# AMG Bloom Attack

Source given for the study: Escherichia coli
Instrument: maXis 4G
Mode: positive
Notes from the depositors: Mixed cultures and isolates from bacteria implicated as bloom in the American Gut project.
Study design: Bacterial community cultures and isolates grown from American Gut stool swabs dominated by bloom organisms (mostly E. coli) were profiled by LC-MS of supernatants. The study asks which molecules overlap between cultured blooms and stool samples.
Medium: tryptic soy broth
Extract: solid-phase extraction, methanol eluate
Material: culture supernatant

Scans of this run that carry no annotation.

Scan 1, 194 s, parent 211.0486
84.9890 1
86.0556 17
87.0582 1
94.0199 1
98.0156 6
110.0096 2
114.0400 2
122.0291 1
127.0272 2
137.0502 1
138.0635 3
139.0717 1
150.0555 1
154.0031 4
155.0384 2
155.0839 1
166.0417 2
183.0672 9
185.0892 1
186.9805 1
208.9720 1
211.0487 100

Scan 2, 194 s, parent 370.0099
117.0004 3
130.0051 10
131.0076 3
141.9989 4
143.0064 5
144.0190 4
157.0067 7
157.9845 3
168.0048 3
169.0003 8
170.0025 4
180.0015 7
182.0058 5
197.0199 3
206.9977 4
207.9834 4
225.0002 42
226.0054 4
238.9978 3
252.9834 12
352.0063 5
370.0096 100

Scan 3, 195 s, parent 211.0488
86.0563 11
89.0391 1
98.0149 11
111.0246 1
113.0194 1
114.0396 5
126.0221 2
138.0317 1
138.0652 4
143.9369 1
154.0035 4
154.0317 1
155.0838 2
156.0040 2
157.0293 1
166.0632 1
174.9609 1
183.0389 1
183.0658 3
195.0010 1
202.2204 2
211.0493 100

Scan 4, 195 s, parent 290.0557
86.0549 5
110.0210 5
116.0175 4
143.9784 4
148.0222 6
164.0069 3
165.0154 3
167.9755 3
176.0035 4
178.0511 2
190.0134 3
192.0271 3
204.9932 6
217.9951 4
242.0556 3
247.0177 3
248.0268 40
249.0326 4
251.0341 3
262.0735 3
288.0372 8
290.0557 100

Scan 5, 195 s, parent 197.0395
86.0505 2
94.0252 2
98.0149 13
101.0376 2
109.0537 2
124.0574 4
126.0686 2
133.9911 2
136.0471 3
141.0752 7
142.0775 2
150.0242 2
152.9951 3
154.0022 7
166.9836 3
169.0541 7
170.0627 2
171.0713 2
178.0458 3
179.9897 3
184.0907 3
197.0392 100

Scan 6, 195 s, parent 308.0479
122.0423 19
122.9849 17
130.0048 32
136.0123 86
148.0077 19
164.9784 60
171.0029 17
172.0089 24
173.0201 31
182.0005 100
183.0029 22
192.0572 19
212.0118 49
215.9789 61
257.9957 26
260.8989 41
262.0132 43
263.0145 35
268.9565 18
281.0631 26
306.0442 61
306.0781 27

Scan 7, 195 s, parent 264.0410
99.0348 11
103.0071 3
120.0258 84
121.0295 9
166.0114 100
167.0135 8
218.0579 4
264.0449 3

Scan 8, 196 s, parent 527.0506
171.9978 14
184.9648 3
199.9802 100
200.9838 13
229.0502 23
230.0552 3
271.0227 37
272.0247 7
299.0049 46
300.0078 10

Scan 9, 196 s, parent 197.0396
86.0586 1
96.0001 3
98.0153 4
100.0239 2
117.0160 1
124.0529 3
128.0314 1
136.0519 1
139.0449 1
141.0713 2
141.9858 2
151.0600 1
152.0383 5
153.0026 1
153.1670 1
154.0027 7
162.0383 1
169.0572 9
170.0216 1
179.9872 2
180.0206 2
197.0397 100

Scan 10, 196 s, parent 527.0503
171.9980 12
184.9668 2
199.9807 100
200.9834 13
229.0516 22
271.0227 33
272.0247 6
299.0060 46
300.0059 9

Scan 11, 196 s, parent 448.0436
86.0564 6
120.0260 100
121.0287 5
130.0058 5
142.0018 4
145.9948 6
156.0127 5
156.0301 4
168.0066 5
168.9998 12
170.0226 8
183.0056 4
187.9878 8
190.0056 5
206.0247 9
214.9852 15
216.0058 8
255.0297 5
265.0359 4
317.0061 4
402.0087 4
420.0016 17

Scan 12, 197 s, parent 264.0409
86.0551 15
91.0145 13
94.0329 12
99.0364 18
113.0100 9
120.0254 76
125.9243 12
130.9864 14
138.0190 12
143.9878 12
145.9949 10
147.0241 10
148.0075 10
150.9959 12
164.0002 9
166.0112 100
167.0099 10
167.9806 13
178.0047 10
207.9908 10
214.9619 10
229.9984 11

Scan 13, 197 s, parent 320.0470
86.0578 9
116.0167 55
119.0093 9
145.9681 11
146.0029 18
146.9898 7
148.9557 6
165.9784 58
173.9859 20
180.0918 6
183.0643 8
191.9902 46
192.9920 6
210.0922 9
219.9736 48
256.0761 62
257.0838 15
287.0222 100
288.0247 20
291.0392 8
315.0045 60
316.0157 11

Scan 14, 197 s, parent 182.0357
80.0131 46
84.0414 7
85.0342 6
94.0234 9
98.0324 5
107.9989 6
109.9789 5
111.0262 6
123.0472 6
125.9977 20
136.0501 100
137.0639 5
138.0648 5
139.0271 9
153.0689 14
154.0716 5
156.0444 6
163.9979 14
165.0249 10
166.0104 7
180.0025 6
182.0369 84

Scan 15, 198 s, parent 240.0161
84.0064 3
96.0007 13
119.0286 3
131.0214 3
142.9898 3
149.0445 3
152.0373 7
153.0427 4
164.9792 3
168.9830 3
168.9997 3
174.0053 4
193.9899 3
198.0226 100
199.0281 7
207.9869 3
208.9765 3
211.0460 3
211.9729 7
221.0144 3
238.0192 10
240.0167 14

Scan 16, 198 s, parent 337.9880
120.0262 4
130.0044 6
143.9787 17
144.0141 3
145.9931 4
170.9910 3
178.0455 3
188.9961 3
222.0264 6
246.0200 5
258.9861 4
259.9906 6
268.0140 10
274.0006 39
275.0010 11
292.0001 7
304.9659 5
319.9853 100
320.9883 16
321.9908 3
336.0260 4
337.9880 17

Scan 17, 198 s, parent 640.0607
116.0184 17
154.0540 12
173.9879 15
183.0683 33
191.9912 61
201.9707 11
211.0489 51
212.0543 7
219.9741 45
229.0506 12
263.0216 8
287.0220 100
288.0237 17
315.0045 58
326.0622 79
327.0626 16
360.0318 35
361.0321 7
412.0148 55
413.0163 15
497.0679 8
525.0475 15

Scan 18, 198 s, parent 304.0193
105.0206 4
119.0200 8
132.0189 4
138.0615 6
143.9820 10
153.0329 5
156.0118 4
170.9909 15
174.0148 4
181.0864 7
183.9944 5
186.0087 9
188.0602 10
193.0452 7
209.0716 6
229.9782 100
230.9802 15
234.0439 12
258.0322 6
286.0165 49
287.0209 9
304.0197 19

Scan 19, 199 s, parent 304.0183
119.0176 5
129.0109 4
130.0068 4
138.0648 6
143.9792 6
153.0303 4
156.0078 4
170.9922 9
171.9985 4
183.9923 5
186.0098 4
188.0590 14
229.9790 100
230.9811 15
231.9802 4
234.0461 8
258.0297 6
276.0374 4
286.0164 60
287.0233 9
302.0277 7
304.0215 16

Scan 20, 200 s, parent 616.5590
84.0043 18
86.0562 13
120.0242 13
180.0211 58
181.0223 10
182.0342 25
182.0720 10
199.0164 21
223.0820 21
227.0026 24
229.0151 15
229.0526 20
245.0151 14
251.0643 62
252.0662 14
279.0464 100
280.0497 24
307.0272 50
344.0284 66
345.0310 12
404.0371 21
445.0503 14

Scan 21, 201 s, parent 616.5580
84.0061 6
86.0570 15
101.0247 6
120.0259 14
180.0210 55
182.0374 11
199.0196 11
217.0399 7
223.0813 18
227.0034 23
229.0138 11
229.0531 13
230.0154 6
230.0584 6
245.0000 7
251.0626 53
279.0473 100
280.0481 18
307.0291 26
344.0275 59
345.0345 8
404.0451 12

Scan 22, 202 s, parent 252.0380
82.0100 4
103.0078 4
110.0236 4
117.0426 8
120.0252 4
122.0235 4
123.0354 64
125.0151 5
126.0191 5
130.0064 100
131.0137 11
162.9971 4
193.9999 6
195.0308 7
195.0618 4
205.9964 5
206.0637 4
208.0328 6
223.0591 5
230.9922 5
233.0212 4
252.0386 73

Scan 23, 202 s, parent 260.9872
98.0164 4
106.9999 11
113.0070 16
117.0050 6
120.0242 7
136.0148 9
154.0082 7
165.0914 8
179.0051 7
203.9889 9
206.0083 19
206.0359 5
216.9931 12
217.9929 5
219.9783 6
230.9891 22
231.9973 31
233.0025 69
234.0057 13
242.9832 12
243.9851 6
260.9883 100

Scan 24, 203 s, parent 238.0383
81.0382 3
96.0369 2
107.0025 4
109.0168 3
115.0011 2
119.0321 6
120.0261 4
135.0462 2
136.0535 9
137.0139 2
137.0374 4
148.0092 10
148.9844 2
162.0250 2
178.0435 78
179.0453 11
180.0426 2
211.0522 2
218.9324 2
238.0361 100

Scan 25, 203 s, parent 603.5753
86.0569 14
120.0277 20
136.0147 60
154.0540 70
155.0117 18
182.0359 20
183.0715 14
199.0195 16
217.0376 23
227.0031 31
230.0120 65
245.0193 15
253.0816 15
281.0597 16
337.0695 12
342.0295 19
344.0300 100
345.0317 22
365.0582 14
455.0641 13
583.0659 45
584.0684 17

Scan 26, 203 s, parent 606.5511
86.0570 20
101.0250 13
120.0283 15
136.0151 75
154.0541 50
155.0114 22
182.0362 20
183.0661 13
199.0200 22
217.0384 32
227.0019 32
230.0119 100
245.0210 17
281.0614 15
337.0735 18
342.0289 15
344.0298 83
345.0306 14
365.0567 24
455.0660 17
583.0684 41
594.0626 13

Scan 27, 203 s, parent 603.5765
86.0573 13
120.0265 21
136.0154 36
154.0544 40
155.0132 16
182.0354 13
199.0194 12
217.0377 21
227.0011 29
230.0124 85
245.0227 13
253.0791 11
281.0634 17
337.0724 14
342.0290 14
344.0306 100
345.0310 14
365.0555 21
368.0629 16
455.0636 17
583.0663 71
584.0682 21

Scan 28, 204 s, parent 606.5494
86.0578 22
120.0264 17
136.0152 51
154.0536 41
155.0126 12
182.0364 8
199.0210 11
212.9918 11
217.0370 15
227.0010 15
230.0124 100
231.0149 10
245.0186 15
281.0606 12
337.0757 14
342.0298 19
344.0305 66
345.0346 14
365.0568 19
455.0622 12
583.0648 33
584.0678 14

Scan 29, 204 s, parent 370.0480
86.0569 11
131.9962 3
132.0423 4
159.9800 12
177.9816 50
178.9851 6
183.0681 18
187.9622 6
205.9654 37
206.9672 3
211.0506 11
229.0533 78
230.0563 11
242.0315 6
255.0110 2
273.0141 100
274.0150 14
275.0186 2
300.9977 74
301.9989 11

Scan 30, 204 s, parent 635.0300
86.0565 3
116.0183 15
120.0277 3
136.0161 3
144.0183 3
199.0231 3
227.0108 3
229.0524 8
230.0120 4
232.0389 4
233.0208 6
245.0037 5
261.0107 10
262.0133 3
287.0594 4
357.0238 100
358.0269 20
376.0163 9
377.0242 3
492.0303 6
520.0171 10
521.0177 6

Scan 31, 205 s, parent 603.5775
86.0576 20
116.0195 38
120.0266 57
136.0163 73
154.0528 30
155.0135 30
182.0384 27
183.0402 22
183.0673 23
227.0007 45
229.0538 31
230.0108 84
281.0663 27
342.0282 21
344.0309 100
345.0370 28
360.0396 23
365.0558 33
368.0638 25
455.0668 30
472.0420 21
583.0610 60

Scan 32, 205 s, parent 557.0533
84.0014 6
86.0583 8
120.0257 6
130.0014 6
170.0409 6
193.0153 6
229.0565 15
245.0027 20
251.0609 6
263.0230 27
267.0447 7
295.0357 65
296.0392 15
360.0342 100
361.0296 16
362.0350 6
412.9968 6
439.0072 10
439.9973 6
555.0557 7
555.5203 8
557.0519 6

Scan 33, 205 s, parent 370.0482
86.0578 12
131.9961 2
132.0434 4
159.9791 11
177.9819 42
178.9847 5
183.0680 19
187.9620 8
205.9658 32
206.9676 5
211.0525 10
216.9780 2
229.0542 78
230.0578 9
231.0602 2
242.0325 3
273.0147 100
274.0173 14
300.9974 74
302.0008 12

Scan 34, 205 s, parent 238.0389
79.0181 2
109.0159 8
109.0543 2
119.0305 4
121.0106 2
124.0164 2
127.9796 2
130.0038 2
136.0514 7
148.0098 15
149.0148 4
162.0176 2
178.0441 75
179.0461 12
196.0432 2
197.0465 2
198.0265 2
211.0833 2
212.9442 2
238.0393 100

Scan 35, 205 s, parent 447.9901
118.0129 10
120.0257 5
130.0089 10
132.0218 6
144.0160 19
145.9949 32
156.0107 7
157.0071 5
158.0246 5
168.0042 6
169.0009 13
169.9830 5
182.0055 5
187.9880 100
188.9922 7
216.0059 8
244.0116 5
273.0171 8
316.9725 10
319.0060 8
420.0133 13
447.9907 30

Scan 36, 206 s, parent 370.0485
86.0583 14
132.0441 3
159.9788 8
177.9826 44
178.9857 6
183.0684 18
183.9908 3
187.9617 7
205.9646 35
206.9635 3
211.0538 11
216.9753 3
229.0542 75
230.0542 5
242.0315 4
255.0120 3
269.0172 7
273.0146 100
274.0179 14
300.9976 78
302.0009 12
368.0205 2

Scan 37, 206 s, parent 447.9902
118.0130 12
128.0049 6
130.0082 15
144.0186 26
145.9947 51
156.0129 11
168.0049 6
169.0035 17
171.0182 7
182.0098 7
183.0078 7
187.9873 100
188.9923 19
211.0322 7
216.0077 6
243.0061 7
307.0137 6
316.9735 15
319.0027 16
420.0075 22
421.0179 7
447.9922 40

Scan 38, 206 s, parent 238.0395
109.0473 9
110.1304 5
114.9774 8
121.0340 10
130.0096 7
131.0173 7
134.0368 5
134.9956 5
136.0065 5
136.0542 12
148.0074 19
162.0160 9
171.8888 6
178.0445 71
179.0407 16
187.0389 5
192.0072 6
194.9520 6
197.0490 5
215.8302 6
229.0159 7
238.0396 100

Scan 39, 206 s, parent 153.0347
109.0306 5
110.0140 4
122.0293 6
123.0381 10
124.0414 9
134.0196 4
135.0306 23
136.0232 6
153.0322 100

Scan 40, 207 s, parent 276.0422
102.0093 4
104.0066 40
105.0099 3
105.9956 4
115.0041 3
117.0111 2
127.0553 20
132.9714 16
149.9912 100
150.9906 6
151.9869 5
152.0740 3
161.0010 2
172.0047 2
173.0076 2
182.0748 5
228.0349 5
228.0581 16
229.0425 9
230.0569 4
274.1520 12
276.0389 6

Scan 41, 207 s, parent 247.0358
112.0709 7
118.0000 6
120.0266 11
126.0313 6
130.9991 8
133.0165 6
134.0230 5
144.0070 6
145.0119 48
146.0178 5
157.0094 6
159.0223 25
165.9681 4
173.0391 5
185.0304 4
192.9968 4
201.0499 70
201.0767 5
202.0561 11
217.9754 5
219.9775 4
247.0345 100

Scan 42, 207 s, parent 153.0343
80.0178 5
92.9870 4
97.9448 2
110.0367 3
111.0310 8
113.9107 4
116.9499 3
116.9930 5
122.0311 8
123.0365 37
134.0008 3
135.0289 22
136.0251 5
153.0354 100

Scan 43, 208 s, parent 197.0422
83.0410 1
94.0232 4
94.0408 1
98.0172 6
100.0317 2
119.9883 1
121.0497 1
124.0575 3
125.0126 1
125.0595 1
126.0202 1
140.0096 1
141.0819 1
150.0617 6
152.0294 1
154.0074 4
168.0620 1
169.0563 8
180.0260 1
180.9835 1
184.0315 1
197.0418 100

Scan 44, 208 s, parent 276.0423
93.0223 5
104.0062 49
105.9985 9
111.0591 5
127.0542 16
132.9734 11
133.9729 4
146.0196 6
149.9924 100
150.9945 19
155.0253 4
157.9974 5
163.9310 6
173.0034 5
186.0462 5
228.0562 11
229.0459 7
229.9969 6
236.9964 9
247.0280 8
247.9928 5
274.1551 34

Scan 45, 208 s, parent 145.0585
75.0116 2
76.0058 2
81.0339 2
83.0117 5
87.0056 2
89.0193 70
90.0235 2
97.0207 4
100.0302 2
101.0122 4
103.0299 18
105.9597 2
107.0206 4
109.0554 3
110.0587 2
118.8913 2
123.9580 2
125.0415 2
126.0434 4
130.0396 2
145.0586 100

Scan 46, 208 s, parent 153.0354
97.9484 17
107.0139 4
108.0348 5
115.9491 14
121.0247 11
122.0262 14
123.0364 34
124.0371 8
125.0071 3
127.0556 21
134.0186 7
135.0328 42
136.0360 5
138.9576 4
151.0180 6
153.0339 100

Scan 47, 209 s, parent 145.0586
75.0104 2
83.0071 4
83.0480 8
87.0084 1
89.0203 53
96.9806 1
97.0184 3
97.0594 2
101.0174 3
102.0237 2
103.0289 26
103.9624 2
107.0234 3
107.0377 3
108.0264 1
109.0515 2
117.0060 2
117.0346 2
118.0110 2
121.9667 3
127.0560 3
145.0585 100

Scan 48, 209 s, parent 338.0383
116.0177 3
130.0022 3
134.9985 4
136.0002 3
144.0154 2
153.9952 2
156.0179 2
162.0305 4
167.0032 2
167.9781 31
168.9829 3
171.0182 3
190.0129 7
199.0344 3
217.9951 11
218.0342 3
232.0052 3
247.0244 16
291.0201 2
309.0128 3
310.0476 5
338.0390 100

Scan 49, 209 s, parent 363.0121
86.0589 4
93.9864 4
107.0020 2
120.0278 3
121.0144 2
130.0075 5
130.9896 7
148.0106 100
149.0109 9
237.0001 3
241.9751 41
242.9769 14
252.0112 3
266.0186 11
320.1622 2
363.0120 75

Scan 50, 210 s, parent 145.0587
75.0120 7
83.0107 6
85.0280 4
87.0059 5
88.9956 4
89.0202 77
89.0647 4
91.0280 4
97.0171 3
99.0041 3
103.0293 21
105.0234 2
106.0172 3
107.0248 4
109.0537 6
117.0044 3
118.0057 4
121.9636 3
128.8942 2
129.9818 3
133.9054 3
145.0583 100

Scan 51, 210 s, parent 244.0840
84.9197 3
86.0600 3
98.0162 3
109.0526 7
118.0337 100
119.0364 4
120.0287 8
121.0321 4
127.0564 15
143.0053 3
154.0109 12
181.0199 3
182.0246 3
186.0664 3
198.1006 17
208.9553 3
215.0160 4
216.9992 5
217.0431 6
218.0389 4
226.0848 11
244.0848 9

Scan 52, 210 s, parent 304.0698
148.0219 3
150.9751 3
157.0309 3
176.0078 9
178.0192 3
185.0001 6
190.0173 5
203.9891 8
204.9918 7
208.0532 11
217.9979 4
230.9939 6
231.9995 15
233.0520 3
234.0663 3
248.0355 10
249.0372 4
259.0119 5
261.0352 4
276.0862 5
302.0554 3
304.0686 100

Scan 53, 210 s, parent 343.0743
86.0578 30
98.0183 3
116.0187 22
118.0353 18
119.0357 4
132.0459 11
145.0353 3
184.0552 8
198.0644 9
199.0653 4
212.0541 5
221.9698 10
229.0530 4
239.9711 8
240.1274 100
241.1298 9
242.1290 3
267.9539 4
275.0586 2
335.0029 15
336.0098 3
341.0352 3

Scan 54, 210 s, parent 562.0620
101.0251 27
118.0352 31
120.0273 57
170.0445 16
171.0748 20
199.0222 43
217.0373 38
227.0041 69
229.0550 26
242.0472 15
245.0209 39
292.0407 47
295.0364 52
326.0276 31
342.0309 28
344.0327 100
392.0477 32
405.0322 17
455.0728 23
486.0572 36
511.0689 16
539.0508 17

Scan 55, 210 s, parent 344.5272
81.0361 2
86.0574 14
87.0593 3
116.0189 15
118.0327 6
132.0445 14
139.9898 3
156.0141 4
166.9884 5
170.0204 4
183.0953 3
184.0502 6
198.0611 5
221.9683 8
229.0529 2
239.9720 13
240.1273 100
241.1310 14
267.9477 4
317.0448 5
335.0033 18
336.0125 2

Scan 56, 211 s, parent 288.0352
85.0691 7
86.0581 22
110.0233 29
116.0201 27
118.0188 7
122.0099 8
129.0148 10
130.0072 21
157.9922 8
172.0388 8
174.0121 10
178.0569 8
186.0120 44
200.0209 8
214.0664 11
223.0539 10
242.0482 100
243.0496 31
244.9688 13
245.9779 11
251.0423 25
288.0318 29

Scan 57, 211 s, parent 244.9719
86.0568 11
98.0172 16
99.0088 6
109.0575 11
113.0466 7
118.0355 28
120.0272 67
122.1011 8
123.0386 8
127.9967 7
145.0126 8
147.0149 7
161.9660 11
172.0364 7
181.0082 7
200.9138 6
209.9761 6
216.0655 6
216.9999 10
217.0398 11
236.9865 9
244.9713 100

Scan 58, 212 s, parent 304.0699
137.0124 2
162.0322 5
167.9779 4
176.0034 3
176.0458 2
177.0089 2
178.0183 2
190.0175 11
191.0196 4
204.0244 2
206.0390 1
208.0526 4
217.9987 10
219.0052 9
220.0455 2
232.0040 2
248.0314 55
249.0336 6
275.0431 4
276.0526 1
276.0846 2
304.0702 100

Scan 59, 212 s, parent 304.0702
162.0322 2
163.0527 1
167.9794 2
176.0030 1
177.0161 2
178.0160 1
190.0147 5
190.9892 1
191.0202 2
204.0226 1
217.9986 5
219.0075 5
220.0109 1
220.0459 1
232.0102 1
247.0253 1
248.0319 32
249.0344 3
275.0443 3
304.0701 100

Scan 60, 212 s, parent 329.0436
93.9877 3
118.8737 2
119.9844 2
130.0063 2
148.0113 100
149.0122 9
182.0206 3
198.0413 3
208.0065 63
209.0105 6
210.9561 2
240.0905 2
283.0436 2
327.0347 3
329.0432 95

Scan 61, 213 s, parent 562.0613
120.0260 14
130.0072 88
193.0853 23
216.9940 29
217.0366 19
218.0048 18
221.0709 35
227.0045 19
244.9991 89
246.0042 20
249.0527 97
250.0548 15
255.9900 30
256.9960 95
257.9966 21
295.0381 19
302.9837 30
312.0583 19
314.0496 14
344.0346 34
430.9854 100
431.9863 40

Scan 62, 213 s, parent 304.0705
84.0477 5
130.0098 8
137.0098 8
150.0386 4
161.0377 4
166.9988 5
190.0166 22
190.9851 7
199.0093 5
217.9964 31
218.0235 7
219.0002 16
220.0074 6
247.0276 6
248.0312 62
256.9949 6
257.0576 5
260.0211 6
275.0418 15
276.0838 6
284.0376 5
304.0692 100

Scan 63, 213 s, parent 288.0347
91.0144 5
110.0225 4
116.0189 15
128.0095 5
129.0153 4
130.0090 19
131.0260 10
157.0208 5
172.0019 5
172.0358 18
173.0017 4
173.0381 5
178.0565 8
186.0103 58
187.0129 12
200.0202 7
223.0582 8
230.9850 4
242.0493 100
243.0490 20
251.0421 4
288.0330 20
